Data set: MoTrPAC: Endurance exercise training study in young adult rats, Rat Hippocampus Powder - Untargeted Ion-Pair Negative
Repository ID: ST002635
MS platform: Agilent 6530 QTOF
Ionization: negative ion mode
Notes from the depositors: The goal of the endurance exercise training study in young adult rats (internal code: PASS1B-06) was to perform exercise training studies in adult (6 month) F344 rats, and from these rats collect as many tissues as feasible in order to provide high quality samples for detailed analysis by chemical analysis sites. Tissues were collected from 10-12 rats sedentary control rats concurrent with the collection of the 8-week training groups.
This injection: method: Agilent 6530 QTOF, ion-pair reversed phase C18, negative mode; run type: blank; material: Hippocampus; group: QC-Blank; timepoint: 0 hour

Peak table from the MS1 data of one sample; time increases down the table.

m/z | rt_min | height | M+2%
1110.032 | 14.31 | 1.6e3 | -
1027.005 | 14.31 | 1.4e3 | -
928.009 | 14.31 | 1.4e3 | -
1057.009 | 14.31 | 1.3e3 | -
930.993 | 14.31 | 1.2e3 | -
938.998 | 14.31 | 1.2e3 | -
941.017 | 14.31 | 1.2e3 | -
950.021 | 14.31 | 1.0e3 | -
389.989 | 14.31 | 9.7e2 | -
812.224 | 14.31 | 8.9e2 | -
1124.176 | 14.31 | 8.3e2 | -
915.003 | 14.31 | 8.3e2 | -
878.013 | 14.31 | 8.1e2 | -
1116.014 | 14.33 | 1.8e3 | -
1088.998 | 14.33 | 1.8e3 | -
1107.014 | 14.33 | 1.7e3 | -
1004.000 | 14.33 | 1.7e3 | -
1019.008 | 14.33 | 1.6e3 | -
1000.009 | 14.33 | 1.5e3 | -
986.995 | 14.33 | 1.3e3 | -
956.006 | 14.33 | 1.2e3 | -
1021.002 | 14.33 | 1.2e3 | -
912.984 | 14.33 | 1.1e3 | -
825.988 | 14.33 | 8.9e2 | -
904.993 | 14.33 | 8.0e2 | -
402.282 | 14.33 | 6.8e2 | -
1191.012 | 14.34 | 2.0e3 | -
1094.022 | 14.34 | 2.0e3 | -
1150.032 | 14.34 | 2.0e3 | -
1139.010 | 14.34 | 2.0e3 | -
1164.021 | 14.34 | 1.9e3 | -
1138.030 | 14.34 | 1.9e3 | -
1156.021 | 14.34 | 1.9e3 | -
1002.015 | 14.34 | 1.8e3 | -
1151.001 | 14.34 | 1.8e3 | -
1125.003 | 14.34 | 1.7e3 | -
132.921 | 14.34 | 1.7e3 | -
1160.034 | 14.34 | 1.7e3 | -
1096.017 | 14.34 | 1.6e3 | -
1018.027 | 14.34 | 1.6e3 | -
